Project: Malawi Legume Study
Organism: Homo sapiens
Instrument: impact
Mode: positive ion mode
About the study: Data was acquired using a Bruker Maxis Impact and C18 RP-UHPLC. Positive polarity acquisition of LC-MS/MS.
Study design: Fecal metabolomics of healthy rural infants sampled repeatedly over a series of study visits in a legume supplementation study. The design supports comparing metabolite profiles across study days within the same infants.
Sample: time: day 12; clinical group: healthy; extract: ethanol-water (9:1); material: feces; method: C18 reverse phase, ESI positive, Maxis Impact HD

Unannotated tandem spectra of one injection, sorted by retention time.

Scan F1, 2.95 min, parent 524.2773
"117.0304","5"
"128.1058","15"
"129.1397","6"
"147.0435","10"
"177.0587","19"
"178.0557","8"
"204.1044","7"
"208.0648","6"
"219.0288","8"
"234.1087","5"
"265.1556","10"
"276.1749","6"
"283.0921","5"
"337.1017","6"
"347.9593","6"
"348.2258","18"
"355.0964","6"
"360.2336","8"
"378.2390","23"
"424.2194","9"
"432.0966","6"
"439.1590","6"
"441.2073","11"
"442.2259","6"
"446.2245","6"
"465.1502","6"
"516.4478","6"
"524.2764","100"

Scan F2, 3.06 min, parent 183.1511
"85.0624","4"
"99.0437","7"
"113.9612","8"
"131.9755","5"
"141.9585","11"
"156.1387","100"
"157.1411","11"
"159.9673","15"
"160.0607","6"
"161.1010","7"
"163.9228","4"
"177.9802","6"
"179.1111","8"
"183.1490","81"

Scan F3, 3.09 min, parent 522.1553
"145.0275","24"
"147.0424","4"
"149.0619","11"
"177.0549","100"
"178.0580","9"
"209.0786","4"
"255.1150","5"
"271.0623","8"
"272.0678","8"
"345.1183","9"
"346.1134","4"
"364.2522","4"
"441.1093","4"
"441.1656","5"
"441.2036","5"
"447.0825","4"
"522.1571","6"

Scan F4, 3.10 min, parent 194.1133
"81.0689","7"
"89.0577","8"
"106.0734","6"
"126.0913","10"
"135.0428","20"
"150.0633","10"
"170.9721","11"
"177.0671","6"
"179.0117","7"
"194.1173","100"

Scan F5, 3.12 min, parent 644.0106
"147.0461","12"
"159.0900","9"
"169.0805","8"
"189.0952","8"
"271.0610","9"
"281.1154","9"
"282.0323","11"
"303.0075","13"
"307.8227","12"
"351.1802","8"
"361.1389","11"
"372.0106","8"
"423.9810","9"
"444.7733","9"
"467.0899","8"
"492.6694","8"
"518.4760","10"
"524.0435","9"
"552.9097","10"
"556.7021","10"
"560.0137","14"
"565.9974","10"
"577.1141","19"
"579.0528","11"
"627.3093","9"
"627.9938","9"
"641.7017","9"
"644.0074","100"

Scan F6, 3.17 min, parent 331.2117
"119.0489","5"
"140.0725","5"
"142.9991","6"
"149.0579","19"
"150.0635","10"
"169.0463","6"
"189.0046","6"
"197.9651","6"
"212.9114","6"
"213.0586","8"
"219.9299","7"
"224.0532","7"
"225.0537","5"
"228.1112","7"
"240.1396","7"
"241.0508","9"
"247.8855","7"
"251.0354","6"
"271.0581","5"
"288.2104","5"
"288.9273","6"
"296.2257","5"
"302.9871","5"
"307.0651","8"
"313.2658","5"
"321.1234","5"
"329.1929","27"
"331.2095","100"

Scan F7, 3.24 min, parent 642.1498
"97.0301","86"
"140.0764","51"
"174.0567","63"
"175.0414","62"
"177.0502","68"
"207.0691","100"
"219.9680","46"
"325.1104","46"
"337.1176","46"
"338.0435","46"
"346.1447","42"
"370.0242","40"
"373.1040","46"
"406.4944","40"
"408.0137","66"
"408.1490","55"
"411.4522","46"
"419.5113","55"
"437.1537","43"
"438.6997","49"
"443.0811","40"
"456.5448","49"
"478.0868","46"
"511.9865","55"
"530.6788","48"
"532.5803","51"
"611.7115","40"
"619.2429","49"

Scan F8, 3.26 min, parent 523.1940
"129.9239","10"
"134.0037","11"
"177.0528","13"
"196.0694","9"
"198.0826","10"
"207.0413","8"
"210.0507","9"
"211.1105","14"
"227.0858","13"
"240.0969","13"
"241.0978","23"
"242.1069","25"
"255.1155","41"
"257.1203","9"
"277.0647","10"
"279.0645","9"
"283.1101","44"
"284.1110","16"
"301.1186","100"
"302.1183","39"
"347.1549","13"
"357.0295","11"
"400.0960","9"
"439.6810","10"
"459.1404","34"
"469.5657","11"
"478.0893","9"
"520.2782","9"

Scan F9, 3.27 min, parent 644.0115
"140.0733","10"
"157.0909","11"
"181.0345","8"
"245.1438","8"
"299.1450","11"
"315.1089","8"
"326.0965","10"
"368.0652","7"
"372.0705","10"
"377.1567","9"
"408.0658","11"
"411.1121","9"
"422.5089","9"
"442.0342","16"
"449.2759","8"
"481.8208","8"
"498.1512","8"
"500.0889","10"
"507.9658","7"
"512.9094","10"
"520.6486","8"
"524.3059","9"
"533.7885","8"
"540.3860","9"
"578.8245","8"
"642.2853","13"
"642.3374","14"
"644.0103","100"

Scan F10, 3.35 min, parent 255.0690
"119.0850","49"
"128.0605","86"
"131.0484","45"
"137.0031","63"
"143.0883","35"
"153.0706","39"
"157.0708","57"
"159.0168","37"
"165.0074","41"
"169.0622","59"
"182.0631","51"
"185.9302","63"
"195.0214","45"
"199.0761","100"
"213.0793","37"
"227.0678","71"
"231.0245","33"
"238.0964","35"
"248.0772","35"
"250.9390","92"
"252.1697","65"

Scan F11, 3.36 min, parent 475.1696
"76.0898","7"
"91.0422","6"
"99.0809","4"
"147.0402","6"
"147.0863","6"
"164.9864","5"
"166.0772","5"
"172.0795","5"
"211.1231","6"
"226.1112","8"
"239.1274","5"
"255.1459","8"
"261.9090","5"
"271.1457","10"
"299.1400","100"
"300.1415","20"
"301.1453","8"
"322.0533","5"
"325.9694","5"
"326.1028","5"
"402.9882","5"
"409.0908","5"
"413.9645","5"
"437.3103","11"
"454.9901","5"
"464.4543","5"
"473.1663","5"
"475.1721","37"

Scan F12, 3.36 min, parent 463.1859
"86.0961","9"
"115.0882","7"
"115.9645","10"
"153.0997","6"
"187.9736","7"
"189.1037","7"
"208.0527","9"
"214.9691","7"
"239.8696","7"
"260.1209","8"
"263.0731","7"
"266.9054","7"
"294.1528","8"
"295.0711","8"
"324.1453","9"
"336.0610","8"
"337.2119","7"
"343.1734","7"
"343.9992","9"
"362.4110","8"
"366.9974","7"
"395.1316","7"
"411.1158","7"
"414.8452","7"
"448.1453","9"
"455.1371","8"
"461.0412","9"
"463.1853","100"
